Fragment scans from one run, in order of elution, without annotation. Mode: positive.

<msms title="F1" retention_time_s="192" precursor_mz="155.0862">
<peak_mz>97.0813 98.0523 99.0888 107.0069 110.0427 127.0858 137.0632</peak_mz>
<height>30 26 61 15 8 100 18</height>
</msms>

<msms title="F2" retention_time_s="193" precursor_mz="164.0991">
<peak_mz>79.0464 93.0521 94.0302 95.0260 102.0543 103.0448 104.0470 105.0659 105.9853 106.0728 107.0278 108.0426 109.0736 113.8948 119.0333 120.0421 121.0488 122.0562</peak_mz>
<height>7 9 6 6 6 24 6 100 3 20 4 13 4 3 28 23 22 8</height>
</msms>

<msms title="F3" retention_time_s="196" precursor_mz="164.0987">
<peak_mz>93.0288 94.0363 97.0597 102.0447 103.0455 105.0700 105.9887 106.0705 108.0429 119.0349 119.9118 120.0410 121.0490 122.0773 124.0829 149.0657</peak_mz>
<height>3 31 10 17 43 100 4 14 38 8 4 7 11 23 12 11</height>
</msms>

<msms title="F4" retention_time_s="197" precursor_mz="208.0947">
<peak_mz>94.0338 103.0483 105.0643 106.0542 108.0520 109.0481 118.0393 119.0344 120.0384 121.0491 122.0893 134.0640 135.0635 136.0542 137.0452 148.0658 162.0759 163.0786</peak_mz>
<height>38 13 90 11 95 100 27 84 22 20 10 10 30 24 9 7 27 13</height>
</msms>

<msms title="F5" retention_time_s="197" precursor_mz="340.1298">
<peak_mz>105.0624 121.0423 129.9959 136.0628 159.0621 160.0594 253.9928 266.0924 287.1072 299.9800 304.1226 310.1024 318.9902 322.1076 323.1122 325.0934 325.2173 338.1109</peak_mz>
<height>20 15 11 22 12 14 14 61 14 14 16 11 13 100 19 12 13 16</height>
</msms>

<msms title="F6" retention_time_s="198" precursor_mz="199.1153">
<peak_mz>91.0650 92.0421 105.0588 106.0521 107.0913 108.0586 109.0866 112.0521 113.0210 119.0808 125.0681 128.1247 135.0422 137.0474 148.0377 153.0986 154.0731 169.0943</peak_mz>
<height>23 28 32 23 31 26 28 25 26 30 98 35 29 30 26 100 31 33</height>
</msms>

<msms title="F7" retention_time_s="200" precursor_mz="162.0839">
<peak_mz>93.0178 103.0520 104.9781 105.0632 106.0711 119.0562 120.0385 122.0980 149.0580</peak_mz>
<height>4 11 3 100 5 5 15 5 5</height>
</msms>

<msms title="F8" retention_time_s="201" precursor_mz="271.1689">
<peak_mz>95.0822 97.0665 98.0534 105.0637 109.0199 109.0706 115.0418 130.1331 132.0140 134.0492 136.0619 155.0793 170.0681 184.1349 253.8994 271.1666</peak_mz>
<height>8 3 5 11 7 33 5 1 7 5 11 3 7 4 2 100</height>
</msms>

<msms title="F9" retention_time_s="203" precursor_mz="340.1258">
<peak_mz>111.0649 136.0566 137.0886 220.0834 266.0839 267.0996 269.0433 278.1035 294.1076 303.1193 310.0905 313.0412 321.0823 322.1181 323.0981 325.0517 338.0869 340.1253</peak_mz>
<height>1 5 1 1 17 2 1 1 1 2 1 1 1 21 2 2 1 100</height>
</msms>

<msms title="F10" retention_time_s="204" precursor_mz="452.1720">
<peak_mz>93.0612 108.0494 109.0575 135.0681 145.0447 155.0645 162.0764 163.0754 208.0870 267.0835 285.0725 317.0352 340.0567 356.0720 362.0742 380.0610 381.0903 450.1682</peak_mz>
<height>7 11 9 30 7 7 100 12 26 16 7 10 6 6 6 7 12 6</height>
</msms>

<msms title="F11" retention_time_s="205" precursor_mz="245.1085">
<peak_mz>93.0514 94.0617 97.0276 98.0532 99.0620 103.0547 110.0255 111.0355 113.0324 125.0676 126.0694 136.0736 153.0934 181.1008 182.1001 199.0681</peak_mz>
<height>2 2 4 13 3 4 2 6 2 100 17 3 3 24 3 3</height>
</msms>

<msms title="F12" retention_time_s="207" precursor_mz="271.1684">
<peak_mz>105.0623 106.8702 107.0444 108.1133 108.8571 109.0712 113.0310 123.0883 126.0214 130.0658 135.0544 155.0935 254.1607 254.9874 269.0748 271.1682</peak_mz>
<height>8 2 5 2 1 31 11 10 4 4 2 5 5 2 4 100</height>
</msms>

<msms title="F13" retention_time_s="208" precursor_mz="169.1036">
<peak_mz>98.0544 106.0625 107.0610 124.0716</peak_mz>
<height>100 25 26 24</height>
</msms>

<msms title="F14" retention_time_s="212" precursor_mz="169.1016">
<peak_mz>96.0770 98.0584 99.0758 106.0573 111.0637 113.1091 114.1015 115.0599 123.0888 124.0655 169.1013</peak_mz>
<height>100 83 27 14 25 14 18 24 16 19 19</height>
</msms>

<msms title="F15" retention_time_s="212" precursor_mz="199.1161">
<peak_mz>95.0576 96.0344 97.0752 98.0558 107.0757 108.0837 109.0081 109.0990 110.0813 114.0791 121.0704 125.0712 128.9505 133.0818 139.0365 153.1146 154.1034 163.0809</peak_mz>
<height>24 15 13 21 38 13 15 33 29 17 55 100 20 17 15 44 15 14</height>
</msms>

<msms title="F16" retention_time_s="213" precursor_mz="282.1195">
<peak_mz>94.0363 96.0597 97.0245 108.0534 109.0445 115.0484 119.0362 120.0314 121.0490 123.0736 124.0429 135.0614 151.0805 162.0767 163.0778 263.1141 280.1136 282.1236</peak_mz>
<height>20 16 11 12 13 10 19 10 13 20 16 26 13 40 11 11 20 100</height>
</msms>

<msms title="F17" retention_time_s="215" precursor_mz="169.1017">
<peak_mz>94.0621 96.0708 97.9448 98.0638 98.9404 108.0895 109.0447 111.0061 124.0788</peak_mz>
<height>18 93 12 100 18 30 37 11 32</height>
</msms>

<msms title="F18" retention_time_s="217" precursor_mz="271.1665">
<peak_mz>68.0441 91.0430 97.0743 99.0562 107.0738 108.0536 109.0750 111.0861 113.0258 123.0878 124.0858 126.0288 151.1265 169.1500 253.1719 254.1547 255.1251 271.1638</peak_mz>
<height>2 2 2 3 2 1 17 6 3 1 2 2 3 2 1 2 2 100</height>
</msms>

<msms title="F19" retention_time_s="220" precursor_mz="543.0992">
<peak_mz>265.1173 267.0773 295.1127 296.1122 297.0929 298.1283 299.0282 299.1237 300.1080 301.1719 302.1199 317.0269 321.0515 340.0451 358.0273 414.0417 430.0460 543.1013</peak_mz>
<height>11 27 11 13 26 12 14 18 17 89 15 27 10 25 10 12 13 100</height>
</msms>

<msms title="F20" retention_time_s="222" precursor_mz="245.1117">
<peak_mz>97.0670 98.0551 108.0792 111.0501 125.0688 126.0687 153.1044 181.1004 182.1024</peak_mz>
<height>3 18 2 4 100 8 5 30 4</height>
</msms>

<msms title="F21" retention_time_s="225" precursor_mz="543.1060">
<peak_mz>253.0341 280.0968 294.0507 295.1084 296.1066 297.0919 298.1085 299.0257 299.1227 300.0954 301.1697 302.0998 315.0221 317.0270 318.0240 340.0301 384.0733 479.0897</peak_mz>
<height>19 22 20 21 34 25 28 37 48 35 100 22 18 84 30 52 18 29</height>
</msms>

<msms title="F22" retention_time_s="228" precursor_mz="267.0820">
<peak_mz>94.0394 95.0786 98.0379 100.0701 101.0694 103.0453 107.0482 109.0656 113.0188 113.0756 114.0717 118.0793 120.0550 123.0809 133.0488 138.0583 147.8456 265.1234</peak_mz>
<height>7 5 11 100 9 11 27 13 11 10 6 7 12 7 12 10 7 6</height>
</msms>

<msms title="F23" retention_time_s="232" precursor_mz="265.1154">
<peak_mz>94.0417 96.0434 100.0692 101.0693 105.0586 106.0473 107.0448 108.0466 113.0195 113.0733 119.0288 123.0714 126.0277 132.0501 134.0627 136.0623 160.0622 245.0814</peak_mz>
<height>14 14 23 9 13 9 100 13 13 29 27 13 11 9 11 18 11 11</height>
</msms>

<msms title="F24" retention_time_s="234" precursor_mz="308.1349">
<peak_mz>94.0506 96.0767 98.0513 98.0930 99.0476 100.0679 103.0505 113.0238 119.0322 136.0534 164.0957 266.1340 288.1180 289.1555 290.1445 292.1304 306.1351 308.1336</peak_mz>
<height>3 2 2 3 2 11 2 6 2 6 4 3 3 2 3 2 6 100</height>
</msms>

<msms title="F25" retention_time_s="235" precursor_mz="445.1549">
<peak_mz>125.0655 139.1179 278.0908 279.0965 282.1265 286.1097 292.1326 306.0862 308.1887 310.0975 352.1400 363.0932 382.1599 383.0421 425.1250 428.1330 429.1912 445.1520</peak_mz>
<height>12 10 34 25 10 13 11 9 9 15 9 14 9 10 14 13 13 100</height>
</msms>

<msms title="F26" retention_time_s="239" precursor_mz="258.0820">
<peak_mz>94.0470 97.0171 98.0203 99.0208 100.0696 101.0835 103.0583 106.0738 107.0514 109.0744 115.0690 129.9881 134.0502 136.0540 248.0587</peak_mz>
<height>32 39 5 36 100 25 58 17 90 31 64 7 26 43 10</height>
</msms>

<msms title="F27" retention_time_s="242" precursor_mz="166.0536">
<peak_mz>86.0534 102.9970 103.0503 105.0641 106.0671 137.0677</peak_mz>
<height>8 3 11 100 20 5</height>
</msms>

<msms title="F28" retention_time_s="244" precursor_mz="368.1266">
<peak_mz>98.0502 105.0626 107.0704 113.0696 136.0672 264.0901 277.0949 278.0804 283.0362 288.0910 294.9893 320.1261 326.0988 334.1449 350.1281 352.1246 362.0192 366.1353</peak_mz>
<height>47 52 28 31 69 37 27 43 25 24 27 27 26 38 100 44 26 60</height>
</msms>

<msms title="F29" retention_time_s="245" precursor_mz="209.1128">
<peak_mz>84.0357 94.0597 95.0739 98.0584 99.0440 103.0453 105.0712 106.0230 108.0379 115.0512 119.0378 121.0674 123.0502 124.0923 127.0291 137.0816 148.0713 192.0648</peak_mz>
<height>37 79 49 100 21 32 66 21 83 76 54 31 31 24 26 23 27 28</height>
</msms>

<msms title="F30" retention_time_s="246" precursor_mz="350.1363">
<peak_mz>85.9573 97.0152 103.0466 108.0422 109.0511 136.0611 151.0718 257.1591 270.1629 279.1029 286.1099 306.1370 314.1266 315.1125 331.0902 332.1226 334.1049 348.1167</peak_mz>
<height>21 25 19 22 23 42 26 19 19 23 35 43 100 37 23 27 31 37</height>
</msms>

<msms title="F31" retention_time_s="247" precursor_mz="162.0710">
<peak_mz>93.0367 103.0525 104.9402 105.0710 111.0322 118.0674 119.9169 120.0523 121.0534 136.0559 144.0605</peak_mz>
<height>7 21 5 100 3 5 2 55 7 6 5</height>
</msms>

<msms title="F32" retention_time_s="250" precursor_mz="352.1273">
<peak_mz>105.0582 119.0242 127.8716 163.1417 260.0576 274.1410 290.7844 294.0945 301.0973 306.1017 309.1228 332.1339 333.1151 334.1200 336.1288 350.1355 350.2409 352.1286</peak_mz>
<height>13 14 14 16 12 13 12 13 13 19 27 14 19 21 43 28 17 100</height>
</msms>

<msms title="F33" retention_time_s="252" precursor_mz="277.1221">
<peak_mz>91.0460 94.0643 103.0491 106.0333 107.0440 119.0354 124.0766 129.0640 132.0636 134.0652 136.0680 144.0408 149.0222 159.0648 174.0449 247.1732 260.1220 268.0584</peak_mz>
<height>39 16 37 29 100 37 18 20 42 16 27 18 17 17 20 20 31 16</height>
</msms>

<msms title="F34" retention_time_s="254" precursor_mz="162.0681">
<peak_mz>89.0372 92.0401 93.0405 94.0339 102.0416 102.9189 103.0490 105.0653 106.0529 107.0161 117.0533 118.0289 120.0527 121.0496 122.0571 130.0673</peak_mz>
<height>5 5 14 5 4 3 29 81 5 3 4 8 100 13 4 4</height>
</msms>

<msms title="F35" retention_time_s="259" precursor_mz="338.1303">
<peak_mz>105.0532 119.0371 121.0498 122.1230 127.0280 131.0635 147.0435 157.0821 262.0538 277.1129 302.1302 304.1120 318.1174 318.2206 319.0804 320.1326 321.1308 322.1066</peak_mz>
<height>4 5 7 4 3 5 4 4 3 6 8 6 8 4 4 100 17 8</height>
</msms>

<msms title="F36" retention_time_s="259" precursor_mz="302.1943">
<peak_mz>94.0623 100.0579 101.0184 102.0836 103.0471 105.0643 109.0518 123.1202 124.0384 135.0849 136.0638 158.1128 174.0646 277.1253 282.0960 284.1159 286.1065 300.1088</peak_mz>
<height>38 46 40 88 63 44 54 45 60 56 100 42 45 36 44 54 52 92</height>
</msms>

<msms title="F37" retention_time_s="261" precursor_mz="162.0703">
<peak_mz>79.0418 93.0366 94.0527 103.0525 105.0668 106.0631 116.0433 119.0670 120.0511 121.0482 136.0396</peak_mz>
<height>2 13 2 8 72 2 2 3 100 13 3</height>
</msms>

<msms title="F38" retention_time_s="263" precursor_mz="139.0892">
<peak_mz>94.0539 108.0710 109.0725 120.0324 121.0839 131.9861</peak_mz>
<height>24 49 100 30 22 4</height>
</msms>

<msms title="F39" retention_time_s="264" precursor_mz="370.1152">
<peak_mz>105.0516 110.0580 162.0891 276.1120 277.1125 286.0732 289.1142 306.1201 307.1457 308.1575 315.0618 316.1315 329.0878 350.1578 352.1339 354.0234 354.1230 368.1507</peak_mz>
<height>15 21 16 16 13 11 17 33 12 14 11 15 14 13 14 13 13 100</height>
</msms>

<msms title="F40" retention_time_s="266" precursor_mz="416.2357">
<peak_mz>109.0315 110.0533 261.0903 276.1156 284.1116 289.1892 304.1364 318.0846 330.0469 353.2307 369.2014 370.1284 376.0209 382.1107 394.0496 398.2269 401.1514 416.2404</peak_mz>
<height>5 6 5 4 4 4 4 4 4 4 6 6 4 5 4 6 5 100</height>
</msms>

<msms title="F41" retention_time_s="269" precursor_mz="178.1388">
<peak_mz>93.0634 94.0289 96.0356 100.0675 102.9587 104.0525 105.0701 106.0511 108.0463 109.0662 110.0788 117.0530 119.0336 121.0798 122.0711 123.0910 135.0841 149.1048</peak_mz>
<height>23 20 23 15 14 20 100 22 19 39 14 31 19 51 7 13 20 16</height>
</msms>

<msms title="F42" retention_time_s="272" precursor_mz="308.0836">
<peak_mz>91.0458 99.0885 103.0519 105.0632 107.0571 111.0194 119.0191 119.0798 131.0684 136.0505 258.0872 264.0815 275.1128 280.1778 290.1009 296.6786 306.1544 308.0840</peak_mz>
<height>5 3 5 9 4 9 4 4 4 6 3 5 4 4 7 4 5 100</height>
</msms>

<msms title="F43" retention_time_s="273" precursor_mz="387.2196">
<peak_mz>108.0393 110.0542 111.0332 123.0641 162.0687 282.1049 297.0726 299.1466 330.0564 342.2119 346.0092 352.1918 359.2201 368.1021 369.2186 370.2040 371.1269 385.1324</peak_mz>
<height>31 29 45 26 21 19 27 37 19 34 23 23 100 23 82 28 34 68</height>
</msms>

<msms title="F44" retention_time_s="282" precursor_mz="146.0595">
<peak_mz>102.0492 112.0153 113.0169 114.0227 115.0360 118.0767 127.0316</peak_mz>
<height>36 36 100 33 19 18 29</height>
</msms>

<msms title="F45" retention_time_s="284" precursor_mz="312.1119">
<peak_mz>91.0486 94.0592 97.0203 103.0460 105.0393 109.0652 110.0565 119.0321 136.0588 258.0799 272.0230 277.2071 278.0768 279.3065 283.1553 292.0932 296.0933 303.0790</peak_mz>
<height>11 18 12 11 100 15 12 14 22 10 14 11 10 10 13 14 25 10</height>
</msms>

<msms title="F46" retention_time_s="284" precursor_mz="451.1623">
<peak_mz>118.0822 119.0302 122.0755 136.0457 254.1111 264.9314 282.1062 285.0194 286.0448 316.1073 318.1445 332.0819 339.0407 387.2028 389.1830 424.1692 433.1589 449.1892</peak_mz>
<height>47 44 80 46 66 42 42 47 95 66 71 46 69 42 43 47 100 61</height>
</msms>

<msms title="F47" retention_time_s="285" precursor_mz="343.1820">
<peak_mz>98.0397 113.0976 135.0457 136.0644 155.1043 256.1009 284.0929 299.1568 306.0659 309.2585 311.1438 314.1298 324.0817 325.1887 326.1876 327.1326 341.1768 343.1826</peak_mz>
<height>4 3 4 9 4 4 5 4 5 4 4 4 4 11 4 13 6 100</height>
</msms>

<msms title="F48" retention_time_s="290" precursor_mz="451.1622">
<peak_mz>120.0551 265.1014 270.0787 272.1247 274.0956 283.1625 285.1440 286.0901 289.0906 298.1200 305.1558 316.0963 317.1110 431.2316 432.1331 434.1559 435.2219 449.1393</peak_mz>
<height>29 26 35 27 30 31 26 31 32 27 30 100 66 40 52 65 35 39</height>
</msms>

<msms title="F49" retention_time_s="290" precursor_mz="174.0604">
<peak_mz>91.0474 95.9425 102.0363 102.8486 103.0509 105.0723 106.0632 110.0315 112.1492 115.0402 116.0490 117.0479 118.0640 128.0513 129.0557 130.0606 146.0611</peak_mz>
<height>25 8 100 4 91 8 22 23 8 17 13 15 19 27 46 96 25</height>
</msms>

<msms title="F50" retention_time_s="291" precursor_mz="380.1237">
<peak_mz>107.0475 117.0361 128.0474 132.0642 136.0635 266.0859 272.0524 295.0851 299.0976 319.0572 321.1027 346.0172 351.1078 361.1447 362.1211 362.2796 363.1204 378.1667</peak_mz>
<height>38 20 30 22 85 29 22 21 22 21 24 22 30 43 54 29 49 100</height>
</msms>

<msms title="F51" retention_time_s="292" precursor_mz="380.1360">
<peak_mz>97.0721 120.0413 128.0758 136.0564 174.0662 200.0724 288.1052 315.9703 317.1241 334.1377 337.0602 351.1192 361.1606 362.1070 363.1140 366.1354 378.1399 380.1390</peak_mz>
<height>14 19 13 57 11 11 17 12 16 12 14 20 19 36 13 11 36 100</height>
</msms>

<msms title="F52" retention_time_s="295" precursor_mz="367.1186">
<peak_mz>97.0650 119.0308 136.0587 193.0860 274.0795 286.1040 290.1099 307.0879 308.1049 334.1303 335.2174 348.1268 349.1155 350.0418 350.1451 365.1322 365.2125 367.1152</peak_mz>
<height>7 6 26 6 8 8 7 15 7 6 6 15 48 7 10 10 8 100</height>
</msms>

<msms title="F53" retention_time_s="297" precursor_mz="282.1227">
<peak_mz>91.0375 94.0322 103.0505 105.0373 108.0745 109.0460 112.0412 113.0870 117.0539 119.0388 121.0613 125.0668 130.0686 137.0622 221.1009 256.0785 266.0717 280.1362</peak_mz>
<height>20 24 62 18 23 43 19 25 17 20 26 18 100 18 27 18 28 39</height>
</msms>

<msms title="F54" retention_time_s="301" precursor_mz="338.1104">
<peak_mz>106.0553 109.0211 136.0681 148.0410 256.0813 256.2168 261.0641 262.0973 266.0792 277.0831 281.0113 302.0688 304.0668 305.1595 320.1066 322.1251 336.1235 338.1056</peak_mz>
<height>4 4 5 6 5 5 4 6 30 9 5 4 10 4 28 8 27 100</height>
</msms>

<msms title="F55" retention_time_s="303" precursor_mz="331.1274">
<peak_mz>94.0622 96.0380 97.0420 99.0216 108.0623 109.0498 110.0639 136.0703 243.0675 269.0831 269.1534 271.0968 278.1375 284.1433 313.1136 314.1151 315.0998 329.1635</peak_mz>
<height>11 31 11 14 18 15 22 14 16 21 12 13 10 11 100 24 13 98</height>
</msms>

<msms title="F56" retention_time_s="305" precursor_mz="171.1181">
<peak_mz>46.9681 86.0904 89.0555 97.0641 98.0893 99.0897 102.0512 111.0874 114.0796 115.0454 126.0445 126.9679 131.1004</peak_mz>
<height>4 11 14 21 100 8 48 9 16 17 13 3 3</height>
</msms>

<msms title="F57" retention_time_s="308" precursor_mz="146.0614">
<peak_mz>90.0363 91.0463 93.0496 94.0505 101.0552 102.0854 104.0415 105.0444 112.0272 113.0220 114.0225 114.9877 117.0508 118.0593 120.0340 129.0423 146.0577</peak_mz>
<height>10 50 19 8 9 9 53 9 17 16 12 4 36 16 8 22 100</height>
</msms>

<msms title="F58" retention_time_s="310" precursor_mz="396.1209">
<peak_mz>136.0672 258.0864 260.0755 282.1221 298.0761 304.0836 308.1027 326.1088 332.1292 335.0843 336.0879 338.1038 350.1306 360.1027 378.1078 379.1063 394.1588 396.1168</peak_mz>
<height>5 4 5 9 9 6 5 5 5 6 7 5 5 21 49 11 6 100</height>
</msms>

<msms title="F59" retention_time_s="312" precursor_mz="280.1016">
<peak_mz>91.0492 92.0521 93.0633 95.0465 105.0587 106.0615 108.0414 110.0565 119.0371 121.0595 122.0667 124.0790 129.0716 135.0591 208.0901 264.0872 278.0834 278.1743</peak_mz>
<height>46 38 47 68 62 44 43 49 71 46 100 41 38 96 40 61 47 54</height>
</msms>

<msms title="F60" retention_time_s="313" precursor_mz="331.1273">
<peak_mz>96.0415 107.0829 109.0684 117.0511 121.0298 122.0578 137.0521 146.0510 152.0346 266.0844 267.1511 269.0940 271.1092 280.0767 311.1418 312.0856 313.1123 329.1694</peak_mz>
<height>14 10 11 11 11 18 12 11 11 12 15 10 19 11 11 18 54 100</height>
</msms>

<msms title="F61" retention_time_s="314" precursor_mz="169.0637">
<peak_mz>94.0272 96.0625 97.0606 98.0878 99.0437 107.0062 108.0798 110.0105 113.0178 113.1074 114.0890 114.9676 123.0948 134.0337 134.1101 135.0848 151.0847 152.0319</peak_mz>
<height>12 12 49 20 24 9 18 14 18 12 76 20 12 17 6 18 20 100</height>
</msms>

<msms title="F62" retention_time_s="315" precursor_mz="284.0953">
<peak_mz>92.0266 99.0328 110.0609 112.0528 116.0556 119.0492 122.0995 130.0594 142.0586 147.0838 148.0578 158.0602 159.0722 186.0825 212.1196 266.0885 267.0672 282.0994</peak_mz>
<height>9 14 11 9 10 16 13 100 11 12 10 42 11 9 10 15 11 30</height>
</msms>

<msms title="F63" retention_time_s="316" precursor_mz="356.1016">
<peak_mz>91.0501 105.0302 105.0763 119.0340 121.0266 122.0526 136.0637 260.0665 264.0389 277.1318 290.0942 291.0523 296.0822 323.1098 325.1534 338.0791 339.0891 354.1507</peak_mz>
<height>21 18 19 26 27 17 100 21 15 14 18 16 15 14 17 21 14 15</height>
</msms>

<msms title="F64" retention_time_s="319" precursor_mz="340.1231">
<peak_mz>105.0646 106.0637 108.0449 110.9967 117.0460 133.0511 162.0697 277.0864 278.1242 287.0528 290.1328 295.0860 301.0548 309.1057 322.0959 338.1454 338.3402 340.1233</peak_mz>
<height>16 11 16 10 11 10 15 11 12 10 14 10 13 12 24 69 16 100</height>
</msms>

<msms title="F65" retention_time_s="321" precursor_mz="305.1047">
<peak_mz>97.0482 107.0568 111.0391 119.0327 122.0699 123.0678 125.0720 260.0702 261.1279 262.1345 269.0988 271.1156 277.1071 278.1074 279.1029 287.1255 288.0996 303.1461</peak_mz>
<height>7 9 9 10 16 22 8 20 8 7 7 8 100 7 12 10 10 10</height>
</msms>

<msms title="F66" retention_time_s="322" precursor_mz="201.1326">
<peak_mz>87.0482 96.0179 96.9481 97.0702 102.0884 103.0506 104.0521 105.0632 109.0353 112.0194 113.0278 114.9643 117.0528 118.0741 121.0705 126.0354 131.0701 143.0765</peak_mz>
<height>11 11 11 12 100 37 16 12 17 12 13 11 12 14 12 34 11 12</height>
</msms>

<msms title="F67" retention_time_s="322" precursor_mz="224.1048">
<peak_mz>91.0471 94.0368 95.0324 97.0730 98.0597 103.0502 105.0647 107.0489 108.0382 110.0584 113.0470 118.0266 119.0514 123.0428 129.9742 136.0706 136.1515 137.0868</peak_mz>
<height>100 4 14 10 4 5 6 41 11 7 8 5 4 7 4 18 5 5</height>
</msms>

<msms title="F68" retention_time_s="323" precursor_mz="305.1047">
<peak_mz>96.0514 107.0523 108.0622 110.0623 121.0914 122.0647 123.0779 136.0572 150.1010 260.1056 261.1299 271.1077 277.1110 278.1103 279.1046 288.0900 289.1313 305.1064</peak_mz>
<height>2 2 2 2 2 2 6 4 2 2 2 2 43 13 4 3 3 100</height>
</msms>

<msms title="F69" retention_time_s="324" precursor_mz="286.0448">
<peak_mz>98.0172 103.0435 107.0420 108.0399 109.0295 110.0488 119.0342 130.0677 131.0762 135.0510 136.0632 138.0297 145.0550 266.1048 267.0934 268.1121 269.0728 284.0859</peak_mz>
<height>4 5 5 100 5 6 6 29 8 64 12 6 8 5 27 7 10 7</height>
</msms>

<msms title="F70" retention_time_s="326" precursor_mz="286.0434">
<peak_mz>93.0306 95.0588 103.0456 108.0401 109.0351 119.0292 120.0569 122.0658 123.0991 135.0531 136.0593 137.0467 162.0771 207.0680 267.0993 286.0460</peak_mz>
<height>2 3 3 100 6 8 4 2 3 57 13 3 10 5 3 33</height>
</msms>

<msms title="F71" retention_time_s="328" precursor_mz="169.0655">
<peak_mz>96.0407 98.0887 101.0702 108.0478 110.9978 114.0866 114.9999 115.0506 117.0409 128.0122 134.0457 152.0487</peak_mz>
<height>22 36 32 21 6 100 19 23 26 13 38 36</height>
</msms>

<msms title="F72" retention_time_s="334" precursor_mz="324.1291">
<peak_mz>92.0186 102.0999 109.0707 110.0606 116.0514 120.0471 176.0959 260.1232 271.1037 276.0994 279.1130 296.0895 304.1246 306.1358 306.2411 308.1111 322.1075 324.1256</peak_mz>
<height>9 8 10 8 7 7 9 8 8 7 11 8 19 9 8 20 42 100</height>
</msms>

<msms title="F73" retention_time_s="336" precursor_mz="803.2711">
<peak_mz>283.1047 296.0840 333.0554 369.0437 377.0904 397.0876 400.1239 402.0758 445.1252 477.0692 482.6831 500.1501 502.1493 543.1481 544.1532 545.1744 547.1841 547.2677</peak_mz>
<height>100 15 47 21 16 15 15 14 17 14 19 16 16 59 100 56 20 18</height>
</msms>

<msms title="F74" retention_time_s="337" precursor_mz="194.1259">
<peak_mz>103.0504 103.9994 104.0575 104.9401 105.0679 106.0685 107.0695 108.0369 110.0571 115.0828 117.0547 121.0717 122.0553 130.0588 135.0766 136.0925 159.0985</peak_mz>
<height>44 2 5 2 100 16 8 7 4 6 5 5 6 4 4 6 4</height>
</msms>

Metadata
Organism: Niallia circulans
Acquired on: micrOTOF-Q II
Preparation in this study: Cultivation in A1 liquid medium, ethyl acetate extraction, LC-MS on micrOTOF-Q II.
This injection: extract: ethyl acetate; material: culture extract; medium: A1 liquid medium
Title: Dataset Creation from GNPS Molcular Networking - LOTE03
